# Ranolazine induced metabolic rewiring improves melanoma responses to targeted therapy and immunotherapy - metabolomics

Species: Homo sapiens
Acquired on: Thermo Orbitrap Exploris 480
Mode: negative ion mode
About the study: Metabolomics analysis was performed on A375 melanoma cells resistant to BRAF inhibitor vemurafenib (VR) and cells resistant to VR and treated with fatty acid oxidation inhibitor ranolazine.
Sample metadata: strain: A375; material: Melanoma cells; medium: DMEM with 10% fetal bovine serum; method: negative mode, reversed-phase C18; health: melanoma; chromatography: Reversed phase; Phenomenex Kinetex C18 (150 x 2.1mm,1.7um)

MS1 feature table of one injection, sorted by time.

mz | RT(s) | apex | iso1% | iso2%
763.512 | 163 | 1.8e5 | 51 | -
795.518 | 163 | 1.7e5 | - | -
895.570 | 163 | 1.4e5 | 68 | -
647.466 | 163 | 1.3e5 | - | -
156.945 | 163 | 1.3e5 | - | -
569.329 | 163 | 1.2e5 | - | -
684.421 | 163 | 6.4e4 | - | -
99.009 | 163 | 5.6e4 | - | -
571.326 | 163 | 5.3e4 | - | -
243.160 | 163 | 5.0e4 | - | -
168.989 | 163 | 8.4e4 | - | -
442.266 | 163 | 6.8e4 | - | -
743.524 | 163 | 6.5e4 | - | -
74.025 | 163 | 5.6e4 | - | -
313.165 | 163 | 9.2e4 | - | -
770.506 | 163 | 8.2e4 | - | -
97.328 | 163 | 8.0e4 | - | -
158.912 | 163 | 7.3e4 | - | -
485.271 | 164 | 1.3e5 | 39 | -
265.148 | 164 | 5.2e5 | - | -
154.966 | 164 | 1.5e5 | - | -
293.179 | 164 | 1.2e5 | - | -
277.184 | 164 | 7.0e4 | - | -
646.454 | 164 | 6.6e4 | - | -
465.322 | 164 | 6.3e4 | - | -
468.281 | 164 | 5.5e4 | - | -
297.153 | 164 | 6.5e5 | 24 | 8
98.618 | 164 | 5.5e5 | - | -
673.482 | 164 | 4.0e5 | 42 | -
159.939 | 164 | 3.2e5 | - | -
88.004 | 164 | 3.2e5 | - | -
747.519 | 164 | 2.6e5 | 44 | -
221.390 | 164 | 2.2e5 | - | -
94.981 | 164 | 2.1e5 | - | -
99.926 | 164 | 2.1e5 | - | -
704.569 | 164 | 2.0e5 | - | -
967.553 | 164 | 1.9e5 | - | -
199.007 | 164 | 1.8e5 | - | -
777.556 | 164 | 1.3e5 | - | -
671.466 | 164 | 1.2e5 | - | -
659.544 | 164 | 1.1e5 | - | -
221.640 | 164 | 1.1e5 | - | -
200.986 | 164 | 1.1e5 | - | -
137.941 | 164 | 9.4e4 | - | -
943.508 | 164 | 9.4e4 | 45 | -
103.004 | 164 | 9.3e4 | - | -
137.987 | 164 | 9.3e4 | - | -
160.937 | 164 | 8.0e4 | - | -
397.332 | 164 | 7.6e4 | - | -
99.020 | 164 | 6.2e4 | - | -
180.034 | 165 | 4.4e5 | - | -
135.945 | 165 | 2.4e5 | - | -
165.019 | 165 | 2.0e5 | - | -
196.028 | 165 | 1.9e5 | - | -
796.521 | 165 | 9.6e4 | - | -
98.729 | 165 | 8.8e4 | - | -
185.118 | 165 | 7.7e4 | - | -
287.994 | 165 | 6.6e4 | - | -
365.225 | 165 | 5.5e4 | - | -
227.401 | 165 | 4.5e5 | - | -
953.537 | 165 | 1.2e5 | 58 | -
96.960 | 165 | 6.9e4 | - | -
648.469 | 165 | 5.6e4 | - | -
340.203 | 165 | 1.6e5 | - | -
584.516 | 165 | 1.2e5 | - | -
699.497 | 165 | 1.0e5 | - | -
266.151 | 165 | 8.3e4 | - | -
671.566 | 165 | 6.5e4 | - | -
279.164 | 165 | 5.2e4 | - | -
216.854 | 165 | 4.2e5 | - | -
968.556 | 165 | 1.2e5 | - | -
821.534 | 165 | 1.1e5 | - | -
152.002 | 165 | 1.0e5 | - | -
111.000 | 165 | 6.2e4 | - | -
509.349 | 165 | 5.8e4 | - | -
527.253 | 166 | 6.6e4 | - | -
369.301 | 166 | 8.1e4 | - | -
430.216 | 166 | 7.5e4 | - | -
125.900 | 166 | 5.4e4 | - | -
129.092 | 166 | 5.3e4 | - | -
297.243 | 166 | 3.5e5 | 22 | -
583.513 | 166 | 2.6e5 | - | -
449.295 | 166 | 1.9e5 | - | -
457.317 | 166 | 8.0e4 | - | -
403.140 | 166 | 6.4e4 | - | -
327.180 | 167 | 9.6e4 | - | -
134.897 | 167 | 5.5e4 | - | -
557.478 | 167 | 5.0e4 | - | -
899.565 | 167 | 1.2e5 | 33 | -
369.250 | 167 | 1.2e5 | - | -
583.495 | 167 | 1.0e5 | - | -
115.004 | 167 | 6.9e4 | - | -
361.278 | 167 | 5.2e4 | - | -
367.251 | 167 | 1.5e5 | - | -
161.914 | 167 | 2.3e5 | - | -
389.278 | 167 | 8.0e4 | - | -
207.106 | 167 | 6.9e4 | - | -
175.080 | 167 | 6.7e4 | - | -
158.082 | 167 | 5.7e4 | - | -
97.328 | 168 | 1.0e5 | - | -
391.288 | 168 | 6.8e4 | - | -
609.528 | 168 | 2.6e5 | 46 | -
411.348 | 168 | 1.4e5 | - | -
129.976 | 168 | 7.5e4 | - | -
469.293 | 168 | 6.2e4 | - | -
683.417 | 168 | 5.9e4 | - | -
185.118 | 168 | 5.6e4 | - | -
693.471 | 169 | 6.7e5 | 40 | -
135.895 | 169 | 3.6e5 | - | -
429.213 | 169 | 3.2e5 | - | -
248.080 | 169 | 1.7e5 | - | -
79.943 | 169 | 1.5e5 | - | -
101.286 | 169 | 1.3e5 | - | -
392.318 | 169 | 1.1e5 | - | -
705.572 | 169 | 1.1e5 | - | -
367.270 | 169 | 9.9e4 | - | -
349.275 | 169 | 8.8e4 | - | -
799.550 | 169 | 8.5e4 | 77 | -
78.919 | 169 | 7.4e4 | - | -
257.140 | 169 | 7.1e4 | - | -
813.548 | 169 | 7.0e4 | - | -
404.328 | 169 | 6.5e4 | - | -
614.563 | 169 | 6.2e4 | - | -
814.560 | 169 | 6.1e4 | - | -
243.087 | 169 | 5.9e4 | - | -
586.532 | 169 | 5.6e4 | - | -
943.508 | 169 | 5.3e4 | - | -
302.074 | 169 | 5.1e4 | - | -
833.518 | 169 | 4.9e4 | - | -
171.067 | 169 | 6.8e5 | - | -
173.083 | 169 | 2.2e5 | - | -
143.036 | 169 | 1.6e5 | - | -
185.083 | 169 | 1.5e5 | - | -
69.009 | 169 | 1.3e5 | - | -
187.062 | 169 | 1.2e5 | - | -
98.025 | 169 | 7.4e4 | - | -
419.151 | 169 | 1.0e5 | - | -
291.200 | 169 | 6.3e4 | - | -
100.004 | 169 | 5.7e4 | - | -
415.307 | 170 | 2.4e5 | 40 | -
323.220 | 170 | 1.8e5 | - | -
217.854 | 170 | 1.1e5 | - | -
239.060 | 170 | 1.0e5 | - | -
143.071 | 170 | 8.5e4 | - | -
78.986 | 170 | 6.7e4 | - | -
309.205 | 170 | 5.8e4 | - | -
398.258 | 170 | 5.6e4 | - | -
242.221 | 170 | 4.7e5 | - | -
275.054 | 170 | 3.0e5 | - | -
391.262 | 170 | 2.2e5 | - | -
277.051 | 170 | 1.3e5 | - | -
715.610 | 170 | 1.3e5 | - | -
337.205 | 170 | 1.1e5 | - | -
223.020 | 170 | 8.1e4 | - | -
201.906 | 170 | 8.0e4 | - | -
515.282 | 170 | 7.8e4 | - | -
92.928 | 170 | 6.3e4 | - | -
539.326 | 170 | 5.9e4 | - | -
381.260 | 170 | 5.1e4 | - | -
587.339 | 170 | 6.5e5 | - | -
393.278 | 170 | 6.4e5 | 24 | 34
614.358 | 170 | 3.7e5 | 41 | -
873.550 | 170 | 2.4e5 | 55 | -
679.547 | 170 | 1.7e5 | 54 | -
443.259 | 170 | 1.4e5 | - | -
401.291 | 170 | 1.4e5 | - | -
393.259 | 170 | 1.1e5 | - | -
669.298 | 170 | 8.8e4 | - | -
149.995 | 170 | 8.4e4 | - | -
118.970 | 170 | 8.0e4 | - | -
612.385 | 170 | 7.6e4 | - | -
229.108 | 170 | 6.7e4 | - | -
670.300 | 170 | 6.5e4 | - | -
654.461 | 170 | 1.0e5 | - | -
461.204 | 170 | 1.0e5 | - | -
114.949 | 170 | 9.3e4 | - | -
84.009 | 170 | 6.7e4 | - | -
85.029 | 170 | 6.5e4 | - | -
299.044 | 170 | 6.1e4 | - | -
315.145 | 170 | 5.9e4 | - | -
285.083 | 171 | 1.1e5 | - | -
126.965 | 171 | 6.6e4 | - | -
75.009 | 171 | 1.4e5 | - | -
597.368 | 171 | 1.3e5 | - | -
279.127 | 171 | 6.6e4 | - | -
762.507 | 171 | 5.9e5 | 62 | -
611.384 | 171 | 2.9e5 | - | -
583.495 | 171 | 2.4e5 | - | -
609.510 | 171 | 2.1e5 | - | -
611.330 | 171 | 2.0e5 | - | -
91.312 | 171 | 1.9e5 | - | -
329.249 | 171 | 1.9e5 | - | -
311.296 | 171 | 1.6e5 | - | -
557.308 | 171 | 1.3e5 | - | -
339.327 | 171 | 1.1e5 | - | -
766.540 | 171 | 1.1e5 | - | -
227.202 | 171 | 7.3e5 | 20 | -
785.670 | 171 | 6.2e5 | 42 | -
701.594 | 171 | 4.7e5 | - | -
390.277 | 171 | 3.5e5 | - | -
845.617 | 171 | 3.4e5 | - | -
641.573 | 171 | 3.4e5 | 48 | -
284.268 | 171 | 2.9e5 | - | -
617.482 | 171 | 2.6e5 | 60 | -
93.819 | 171 | 2.1e5 | - | -
97.322 | 171 | 1.9e5 | - | -
551.362 | 171 | 1.8e5 | - | -
271.228 | 171 | 1.6e5 | - | -
677.449 | 171 | 1.5e5 | - | -
405.286 | 171 | 1.3e5 | - | -
738.508 | 171 | 1.3e5 | - | -
288.073 | 171 | 1.2e5 | - | -
73.283 | 172 | 7.0e5 | - | -
613.541 | 172 | 7.0e5 | 39 | -
227.398 | 172 | 4.4e5 | - | -
655.534 | 172 | 3.8e5 | 50 | -
701.503 | 172 | 3.8e5 | - | -
721.500 | 172 | 3.0e5 | - | -
73.395 | 172 | 2.5e5 | - | -
533.334 | 172 | 2.0e5 | - | -
97.574 | 172 | 1.8e5 | - | -
687.578 | 172 | 1.7e5 | - | -
372.276 | 172 | 7.4e5 | 19 | -
407.266 | 172 | 6.8e5 | 17 | -
803.662 | 172 | 5.9e5 | 62 | -
627.521 | 172 | 5.5e5 | 31 | -
556.304 | 172 | 5.4e5 | - | -
427.200 | 172 | 5.2e5 | - | -
586.513 | 172 | 4.2e5 | - | -
534.354 | 172 | 3.6e5 | - | -
449.258 | 172 | 3.6e5 | 28 | -
846.621 | 172 | 3.5e5 | - | -
433.333 | 172 | 2.8e5 | - | -
392.265 | 172 | 2.5e5 | - | -
91.312 | 172 | 2.2e5 | - | -
487.400 | 172 | 2.1e5 | - | -
763.609 | 172 | 1.7e5 | - | -
329.270 | 172 | 1.1e5 | - | -
501.416 | 172 | 1.0e5 | - | -
277.184 | 172 | 9.1e4 | - | -
194.049 | 172 | 3.1e5 | - | -
368.254 | 172 | 1.5e5 | - | -
135.971 | 172 | 1.3e5 | - | -
91.811 | 172 | 8.0e4 | - | -
378.284 | 172 | 2.8e5 | - | -
112.999 | 172 | 9.1e4 | - | -
323.220 | 173 | 1.3e5 | - | -
157.087 | 173 | 8.5e4 | - | -
116.035 | 173 | 7.0e4 | - | -
309.205 | 173 | 1.2e5 | - | -
597.368 | 173 | 1.2e5 | - | -
160.937 | 173 | 6.4e4 | - | -
82.834 | 173 | 5.9e4 | - | -
305.249 | 173 | 7.4e5 | 15 | -
771.518 | 173 | 3.8e5 | 58 | -
635.526 | 173 | 3.1e5 | - | -
168.034 | 173 | 1.7e5 | - | -
715.610 | 173 | 1.6e5 | - | -
883.534 | 173 | 1.2e5 | - | -
688.581 | 173 | 1.1e5 | - | -
787.671 | 173 | 1.0e5 | - | -
98.507 | 173 | 9.6e4 | - | -
229.108 | 173 | 6.2e4 | - | -
471.333 | 173 | 6.0e4 | - | -
451.292 | 174 | 1.2e5 | - | -
187.098 | 174 | 7.7e4 | - | -
365.232 | 174 | 1.5e5 | - | -
166.994 | 174 | 1.3e5 | - | -
159.066 | 174 | 1.1e5 | - | -
143.108 | 174 | 7.9e4 | - | -
141.924 | 174 | 6.2e4 | - | -
152.002 | 174 | 1.1e5 | - | -
298.156 | 174 | 9.6e4 | - | -
240.077 | 174 | 7.7e4 | - | -
207.106 | 174 | 5.7e4 | - | -
365.343 | 174 | 1.1e5 | - | -
585.360 | 174 | 7.3e4 | - | -
113.024 | 174 | 5.4e4 | - | -
327.254 | 175 | 1.3e5 | - | -
185.155 | 175 | 8.3e4 | - | -
213.150 | 175 | 7.2e4 | - | -
254.961 | 175 | 5.4e4 | - | -
512.290 | 175 | 4.9e4 | - | -
172.958 | 175 | 1.3e5 | - | -
168.034 | 175 | 1.0e5 | - | -
549.383 | 175 | 5.6e4 | - | -
241.074 | 175 | 5.1e4 | - | -
106.041 | 175 | 5.7e5 | - | -
389.325 | 175 | 3.8e5 | - | -
325.079 | 175 | 1.8e5 | - | -
122.976 | 175 | 1.3e5 | - | -
103.004 | 175 | 8.2e4 | - | -
98.025 | 175 | 7.5e4 | - | -
967.552 | 175 | 7.0e4 | - | -
129.976 | 175 | 6.4e4 | - | -
97.574 | 175 | 5.3e4 | - | -
450.297 | 175 | 5.1e4 | - | -
267.233 | 175 | 5.5e5 | 16 | -
597.528 | 175 | 1.2e5 | 47 | -
469.283 | 175 | 1.0e5 | - | -
570.331 | 175 | 6.8e4 | - | -
159.030 | 175 | 6.3e4 | - | -
755.528 | 175 | 6.0e4 | - | -
408.269 | 175 | 5.8e4 | - | -
393.286 | 175 | 5.6e4 | - | -
93.819 | 175 | 5.2e4 | - | -
127.001 | 176 | 7.4e5 | - | -
227.402 | 176 | 2.9e5 | - | -
597.510 | 176 | 2.4e5 | 38 | -
137.987 | 176 | 8.7e4 | - | -
115.004 | 176 | 8.5e4 | - | -
159.942 | 176 | 8.3e4 | - | -
231.087 | 176 | 7.3e4 | - | -
405.304 | 176 | 6.6e4 | - | -
425.364 | 176 | 5.4e4 | - | -
823.645 | 176 | 5.0e4 | - | -
445.239 | 176 | 4.3e5 | - | -
180.034 | 176 | 3.0e5 | - | -
381.337 | 176 | 1.6e5 | - | -
215.092 | 176 | 1.5e5 | - | -
403.324 | 176 | 1.5e5 | - | -
812.545 | 176 | 1.1e5 | - | -
461.203 | 176 | 1.1e5 | - | -
140.986 | 176 | 1.0e5 | - | -
425.185 | 176 | 9.0e4 | - | -
612.385 | 176 | 8.6e4 | - | -
198.932 | 176 | 8.1e4 | - | -
392.317 | 176 | 6.9e4 | - | -
269.212 | 176 | 5.9e4 | - | -
884.538 | 176 | 5.5e4 | - | -
405.286 | 176 | 5.2e4 | - | -
256.997 | 176 | 1.2e5 | - | -
442.266 | 176 | 1.1e5 | - | -
680.478 | 176 | 1.0e5 | - | -
513.365 | 176 | 8.8e4 | - | -
255.088 | 176 | 7.9e4 | - | -
99.009 | 176 | 7.3e4 | - | -
699.497 | 176 | 6.8e4 | - | -
417.156 | 176 | 6.7e4 | - | -
276.054 | 176 | 6.4e4 | - | -
271.228 | 176 | 5.9e4 | - | -
179.056 | 176 | 5.6e4 | - | -
243.124 | 176 | 5.2e4 | - | -
369.258 | 176 | 5.0e4 | - | -
401.291 | 177 | 5.6e5 | 26 | -
393.259 | 177 | 3.4e5 | - | -
78.986 | 177 | 7.0e4 | - | -
758.497 | 177 | 5.8e4 | - | -
229.072 | 177 | 5.5e4 | - | -
104.954 | 177 | 5.1e4 | - | -
468.281 | 177 | 7.5e4 | - | -
378.294 | 177 | 6.5e4 | - | -
616.358 | 177 | 6.1e4 | - | -
129.976 | 177 | 7.1e4 | - | -
525.201 | 177 | 1.0e5 | - | -
398.258 | 177 | 6.9e4 | - | -
738.508 | 177 | 5.4e4 | - | -
145.052 | 178 | 2.2e5 | - | -
343.267 | 178 | 9.3e4 | - | -
536.406 | 178 | 6.4e4 | - | -
403.289 | 178 | 1.4e5 | - | -
135.945 | 178 | 1.2e5 | - | -
100.934 | 178 | 9.6e4 | - | -
223.020 | 178 | 7.9e4 | - | -
313.165 | 178 | 7.6e4 | - | -
84.009 | 178 | 4.9e4 | - | -
311.296 | 178 | 6.7e5 | 16 | -
470.261 | 178 | 4.2e5 | 24 | -
441.263 | 178 | 3.7e5 | - | -
155.002 | 178 | 3.5e5 | - | -
299.099 | 178 | 2.6e5 | - | -
397.254 | 178 | 2.5e5 | - | -
615.360 | 178 | 2.0e5 | - | -
429.213 | 178 | 2.0e5 | - | -
899.566 | 178 | 1.5e5 | 68 | -
305.249 | 178 | 1.5e5 | - | -
535.403 | 178 | 1.4e5 | - | -
642.576 | 178 | 1.4e5 | - | -
641.591 | 178 | 1.2e5 | 51 | -
399.252 | 178 | 1.2e5 | - | -
394.262 | 178 | 1.1e5 | - | -
97.323 | 178 | 1.1e5 | - | -
446.242 | 178 | 1.1e5 | - | -
454.274 | 178 | 1.1e5 | - | -
194.906 | 178 | 1.0e5 | - | -
97.328 | 178 | 9.8e4 | - | -
73.030 | 178 | 9.1e4 | - | -
538.387 | 178 | 8.9e4 | - | -
171.139 | 178 | 8.7e4 | - | -
309.174 | 178 | 7.1e4 | - | -
759.507 | 178 | 6.5e4 | - | -
379.262 | 178 | 6.3e4 | - | -
227.402 | 179 | 3.5e5 | - | -
302.073 | 179 | 6.4e4 | - | -
377.300 | 179 | 1.6e5 | - | -
171.048 | 179 | 9.1e4 | - | -
331.264 | 179 | 5.0e5 | 22 | -
641.573 | 179 | 1.9e5 | - | -
143.071 | 179 | 1.1e5 | - | -
97.323 | 180 | 1.2e5 | - | -
